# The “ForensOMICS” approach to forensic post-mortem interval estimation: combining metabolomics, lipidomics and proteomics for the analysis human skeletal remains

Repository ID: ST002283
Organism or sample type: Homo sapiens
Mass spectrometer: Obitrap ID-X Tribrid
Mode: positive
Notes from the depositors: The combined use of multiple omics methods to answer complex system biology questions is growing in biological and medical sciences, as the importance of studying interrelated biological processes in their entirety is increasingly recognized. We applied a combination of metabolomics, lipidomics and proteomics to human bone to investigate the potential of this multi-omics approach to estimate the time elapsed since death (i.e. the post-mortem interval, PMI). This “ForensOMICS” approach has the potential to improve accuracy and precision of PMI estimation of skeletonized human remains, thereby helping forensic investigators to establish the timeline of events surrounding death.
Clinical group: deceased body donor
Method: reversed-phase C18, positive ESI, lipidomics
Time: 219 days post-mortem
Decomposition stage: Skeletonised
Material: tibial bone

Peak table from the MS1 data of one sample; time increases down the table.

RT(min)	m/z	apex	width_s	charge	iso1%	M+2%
14.32	935.885	3.6e5	5	-	-	-
14.32	539.720	2.8e5	7	-	-	-
14.35	967.667	2.9e5	17	-	-	-
14.35	937.900	2.5e5	7	-	-	-
14.38	1097.017	7.8e5	7	1	97	38
14.38	430.382	4.6e5	6	1	40	-
14.38	924.750	4.0e5	6	1	71	-
14.39	912.912	5.7e5	8	1	75	24
14.40	938.928	2.1e5	8	-	-	-
14.44	1127.064	4.8e5	7	1	91	33
14.44	923.886	1.9e5	9	-	-	-
14.45	689.526	7.9e5	2	-	-	-
14.45	1008.743	7.6e5	2	-	-	-
14.45	1125.831	7.5e5	2	-	-	-
14.45	949.725	7.2e5	2	1	36	-
14.45	1037.778	6.8e5	2	-	-	-
14.45	820.601	6.6e5	2	-	-	-
14.45	791.596	6.5e5	2	1	24	-
14.45	1096.796	6.5e5	3	1	67	-
14.45	576.413	5.6e5	2	-	-	-
14.45	817.646	5.4e5	2	1	25	-
14.45	876.803	4.9e5	2	-	-	-
14.45	1184.848	4.8e5	3	-	-	-
14.45	575.415	4.8e5	2	-	-	-
14.45	531.389	4.4e5	4	-	-	-
14.45	619.441	4.3e5	4	-	-	-
14.45	660.519	4.2e5	2	-	-	-
14.45	443.337	4.0e5	2	-	-	-
14.45	733.553	4.0e5	8	-	-	-
14.45	773.620	3.9e5	3	-	-	-
14.45	835.623	3.6e5	3	-	-	-
14.45	777.579	3.3e5	4	-	-	-
14.45	789.615	3.0e5	3	-	-	-
14.45	804.607	2.9e5	2	-	-	-
14.45	646.502	2.7e5	3	-	-	-
14.45	707.494	2.6e5	3	-	-	-
14.45	752.519	2.5e5	5	-	-	-
14.45	621.442	2.5e5	2	-	-	-
14.45	613.097	1.9e5	11	-	-	-
14.45	651.124	4.1e5	2	-	-	-
14.45	886.897	3.4e5	8	1	89	-
14.45	578.748	2.4e5	4	-	-	-
14.45	525.045	1.9e5	10	-	-	-
14.45	695.484	1.9e5	4	-	-	-
14.45	683.502	1.8e5	10	-	-	-
14.49	922.882	3.0e5	10	-	-	-
14.50	736.678	3.9e5	4	1	54	-
14.50	487.362	2.9e5	6	-	-	-
14.50	684.652	2.6e5	10	-	-	-
14.50	429.320	2.4e5	5	-	-	-
14.50	734.756	2.4e5	4	1	65	-
14.50	537.537	1.9e5	13	-	-	-
14.52	948.897	2.0e5	5	1	68	-
14.56	922.671	4.5e5	2	-	-	-
14.56	514.378	1.9e5	4	-	-	-
14.59	708.740	3.7e5	10	1	46	-
14.62	1037.778	5.5e5	3	-	-	-
14.62	902.129	5.1e5	8	-	-	-
14.62	1184.849	4.1e5	5	-	-	-
14.62	1097.799	3.4e5	5	-	-	-
14.62	844.589	3.3e5	8	-	-	-
14.62	1141.826	3.3e5	3	-	-	-
14.62	453.364	2.1e5	10	-	-	-
14.62	748.572	2.1e5	5	-	-	-
14.62	761.585	2.1e5	7	-	-	-
14.62	909.902	2.0e5	6	-	-	-
14.63	750.693	4.8e5	5	-	-	-
14.63	509.701	4.6e5	3	-	-	-
14.63	945.654	4.0e5	5	-	-	-
14.63	576.537	3.9e5	3	-	-	-
14.63	888.113	3.8e5	3	-	-	-
14.63	910.905	2.2e5	5	-	-	-
14.63	534.723	2.2e5	8	-	-	-
14.63	392.339	2.1e5	6	-	-	-
14.63	883.886	1.9e5	7	1	81	-
14.67	751.697	3.3e5	5	-	-	-
14.68	876.802	7.6e5	2	-	-	-
14.68	874.788	7.3e5	3	-	-	-
14.68	902.818	5.9e5	3	-	-	-
14.68	848.772	3.9e5	3	-	-	-
14.68	850.786	2.2e5	5	-	-	-
14.71	968.169	2.7e5	8	-	-	-
14.73	874.897	3.9e5	6	1	60	-
14.73	988.929	2.7e5	9	1	76	-
14.74	962.913	3.2e5	6	1	57	-
14.76	874.787	5.5e5	3	-	-	-
14.76	876.801	5.0e5	3	-	-	-
14.76	902.818	4.9e5	3	-	-	-
14.76	900.802	3.4e5	3	-	-	-
14.76	848.771	3.3e5	2	-	-	-
14.77	936.897	3.4e5	9	1	74	-
14.81	940.944	9.2e5	6	1	69	28
14.82	845.090	1.9e5	2	-	-	-
14.89	914.928	6.0e5	6	1	77	-
14.90	880.617	6.0e5	2	-	-	-
14.90	593.090	5.1e5	3	-	-	-
14.90	757.038	3.4e5	4	-	-	-
14.90	866.601	3.1e5	2	-	-	-
14.90	1185.851	2.7e5	6	-	-	-
